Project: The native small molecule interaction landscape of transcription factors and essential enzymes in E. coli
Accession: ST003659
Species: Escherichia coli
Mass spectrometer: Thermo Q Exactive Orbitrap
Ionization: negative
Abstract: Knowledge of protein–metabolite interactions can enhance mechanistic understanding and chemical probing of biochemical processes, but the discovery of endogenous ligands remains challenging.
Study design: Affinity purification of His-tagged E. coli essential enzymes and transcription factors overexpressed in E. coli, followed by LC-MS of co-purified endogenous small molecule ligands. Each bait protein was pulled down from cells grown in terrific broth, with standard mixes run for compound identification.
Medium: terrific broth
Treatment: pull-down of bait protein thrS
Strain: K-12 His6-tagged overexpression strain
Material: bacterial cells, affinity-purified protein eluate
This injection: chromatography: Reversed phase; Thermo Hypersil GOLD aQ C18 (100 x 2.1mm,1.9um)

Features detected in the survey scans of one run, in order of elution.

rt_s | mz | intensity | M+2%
420 | 283.227 | 2.9e4 | -
421 | 249.149 | 4.3e4 | -
421 | 260.818 | 4.0e4 | -
421 | 431.229 | 3.9e4 | -
421 | 495.441 | 3.8e4 | -
421 | 295.227 | 3.0e4 | -
421 | 137.096 | 2.4e4 | -
423 | 170.118 | 3.5e4 | -
423 | 218.852 | 3.0e4 | -
424 | 163.075 | 1.1e5 | -
424 | 343.139 | 3.9e4 | -
424 | 343.158 | 3.8e4 | -
424 | 116.961 | 3.4e4 | -
425 | 151.057 | 6.0e4 | -
425 | 425.327 | 5.4e4 | -
425 | 205.126 | 5.2e4 | -
425 | 305.225 | 4.7e4 | -
425 | 259.819 | 4.3e4 | -
425 | 196.061 | 3.2e4 | -
425 | 127.002 | 2.5e4 | -
426 | 245.030 | 6.7e4 | -
426 | 239.201 | 4.7e4 | -
426 | 210.076 | 4.2e4 | -
426 | 132.922 | 4.1e4 | -
426 | 287.150 | 3.6e4 | -
426 | 157.032 | 3.2e4 | -
426 | 227.055 | 3.0e4 | -
426 | 240.087 | 2.7e4 | -
428 | 371.316 | 8.8e4 | -
428 | 369.301 | 6.0e4 | -
428 | 283.137 | 6.0e4 | -
428 | 247.082 | 4.5e4 | -
428 | 298.246 | 4.3e4 | -
428 | 454.051 | 4.3e4 | -
428 | 305.124 | 4.1e4 | -
428 | 158.045 | 3.9e4 | -
428 | 149.951 | 3.8e4 | -
428 | 143.914 | 3.6e4 | -
428 | 256.819 | 3.5e4 | -
428 | 401.181 | 3.0e4 | -
428 | 211.060 | 3.0e4 | -
428 | 178.814 | 2.9e4 | -
430 | 156.012 | 4.8e4 | -
430 | 357.174 | 3.6e4 | -
431 | 343.230 | 5.1e4 | -
431 | 307.140 | 3.7e4 | -
431 | 389.181 | 3.2e4 | -
431 | 110.023 | 3.1e4 | -
432 | 120.995 | 1.3e5 | -
432 | 365.233 | 1.3e5 | -
432 | 243.087 | 7.0e4 | -
432 | 317.070 | 4.6e4 | -
432 | 297.046 | 4.0e4 | -
432 | 257.212 | 3.8e4 | -
432 | 151.987 | 3.2e4 | -
432 | 158.081 | 3.2e4 | -
432 | 113.034 | 3.1e4 | -
432 | 429.212 | 3.0e4 | -
432 | 150.055 | 2.7e4 | -
434 | 175.115 | 6.7e4 | -
434 | 199.115 | 5.4e4 | -
434 | 373.045 | 4.1e4 | -
434 | 369.191 | 3.3e4 | -
435 | 657.209 | 5.2e4 | -
435 | 234.157 | 4.2e4 | -
435 | 187.115 | 3.7e4 | -
435 | 169.122 | 3.5e4 | -
435 | 409.037 | 3.2e4 | -
436 | 305.140 | 1.4e5 | -
436 | 349.130 | 1.2e5 | -
436 | 500.199 | 9.9e4 | -
436 | 466.247 | 7.5e4 | -
436 | 173.099 | 6.5e4 | -
436 | 445.258 | 6.5e4 | -
436 | 363.079 | 5.7e4 | -
436 | 219.142 | 5.6e4 | -
436 | 277.181 | 3.4e4 | -
436 | 209.154 | 2.6e4 | -
437 | 452.232 | 8.4e4 | -
437 | 405.065 | 5.1e4 | -
437 | 119.024 | 4.1e4 | -
437 | 303.018 | 4.0e4 | -
438 | 439.112 | 9.7e4 | -
438 | 671.403 | 3.7e4 | -
438 | 235.133 | 3.4e4 | -
438 | 399.238 | 3.3e4 | -
438 | 271.154 | 2.6e4 | -
440 | 175.075 | 9.2e4 | -
441 | 137.891 | 1.3e5 | -
441 | 323.169 | 1.1e5 | -
441 | 192.910 | 7.7e4 | -
441 | 214.858 | 7.0e4 | -
441 | 262.818 | 5.7e4 | -
441 | 196.903 | 5.4e4 | -
441 | 651.351 | 4.6e4 | -
441 | 226.006 | 4.1e4 | -
441 | 695.376 | 4.1e4 | -
441 | 182.045 | 3.1e4 | -
442 | 301.005 | 1.4e5 | -
442 | 467.373 | 7.2e4 | -
442 | 339.181 | 4.1e4 | -
442 | 156.920 | 3.8e4 | -
444 | 585.364 | 1.0e5 | -
444 | 411.093 | 5.8e4 | -
444 | 315.057 | 4.9e4 | -
444 | 172.141 | 4.1e4 | -
446 | 673.418 | 9.2e4 | -
446 | 411.347 | 6.4e4 | -
446 | 297.170 | 3.8e4 | -
446 | 155.946 | 3.6e4 | -
447 | 243.018 | 7.7e4 | -
447 | 223.133 | 6.9e4 | -
447 | 226.071 | 6.7e4 | -
447 | 284.974 | 5.7e4 | -
447 | 172.060 | 5.4e4 | -
447 | 229.965 | 5.4e4 | -
447 | 454.050 | 4.6e4 | -
447 | 214.071 | 4.4e4 | -
447 | 225.149 | 4.1e4 | -
447 | 136.039 | 3.9e4 | -
447 | 158.045 | 3.9e4 | -
447 | 303.108 | 3.8e4 | -
447 | 194.045 | 3.7e4 | -
447 | 256.846 | 3.6e4 | -
447 | 274.137 | 3.4e4 | -
448 | 351.220 | 1.3e5 | -
448 | 335.171 | 9.8e4 | -
448 | 149.096 | 6.0e4 | -
448 | 405.213 | 5.8e4 | -
448 | 138.018 | 4.6e4 | -
448 | 319.140 | 4.5e4 | -
448 | 385.223 | 3.8e4 | -
448 | 391.197 | 3.5e4 | -
449 | 183.138 | 4.8e4 | -
449 | 231.050 | 3.8e4 | -
449 | 111.007 | 3.5e4 | -
450 | 189.131 | 5.3e4 | -
451 | 365.175 | 9.8e4 | -
451 | 311.974 | 6.8e4 | -
451 | 465.101 | 5.4e4 | -
451 | 389.181 | 5.4e4 | -
451 | 216.830 | 4.4e4 | -
451 | 130.991 | 3.7e4 | -
453 | 673.357 | 7.8e4 | -
453 | 337.184 | 6.7e4 | -
453 | 144.990 | 3.4e4 | -
454 | 409.166 | 1.3e5 | -
454 | 468.243 | 1.0e5 | -
454 | 708.454 | 9.7e4 | -
454 | 132.867 | 7.6e4 | -
454 | 223.797 | 7.5e4 | -
454 | 733.453 | 7.4e4 | -
454 | 375.024 | 7.4e4 | -
454 | 499.149 | 7.1e4 | -
454 | 311.222 | 5.0e4 | -
454 | 221.800 | 4.6e4 | -
454 | 227.055 | 4.3e4 | -
455 | 219.102 | 8.7e4 | -
455 | 297.279 | 7.9e4 | -
455 | 181.035 | 5.1e4 | -
455 | 166.993 | 4.1e4 | -
456 | 164.060 | 6.9e4 | -
457 | 423.260 | 4.4e4 | -
457 | 315.108 | 4.1e4 | -
459 | 219.087 | 6.5e4 | -
459 | 297.046 | 5.3e4 | -
459 | 397.187 | 3.4e4 | -
460 | 653.301 | 6.3e4 | -
460 | 237.113 | 4.0e4 | -
461 | 431.170 | 8.7e4 | -
461 | 145.086 | 4.2e4 | -
462 | 439.379 | 1.0e5 | -
462 | 478.293 | 7.8e4 | -
462 | 225.149 | 3.4e4 | -
463 | 509.420 | 7.2e4 | -
463 | 200.055 | 7.1e4 | -
463 | 341.180 | 6.1e4 | -
463 | 367.230 | 5.5e4 | -
463 | 136.039 | 4.1e4 | -
463 | 284.974 | 3.3e4 | -
465 | 470.261 | 9.9e4 | -
465 | 247.173 | 5.3e4 | -
466 | 252.058 | 9.2e4 | -
467 | 207.087 | 8.4e4 | -
467 | 319.140 | 5.2e4 | -
467 | 225.024 | 4.1e4 | -
467 | 271.227 | 4.1e4 | -
468 | 364.270 | 1.1e5 | -
468 | 247.009 | 7.2e4 | -
468 | 247.082 | 5.6e4 | -
468 | 261.098 | 5.4e4 | -
468 | 230.945 | 5.0e4 | -
468 | 132.922 | 4.9e4 | -
468 | 257.066 | 4.1e4 | -
468 | 409.244 | 3.9e4 | -
468 | 159.083 | 3.7e4 | -
468 | 155.946 | 3.5e4 | -
469 | 353.215 | 1.4e5 | -
469 | 345.246 | 8.2e4 | -
469 | 401.218 | 6.9e4 | -
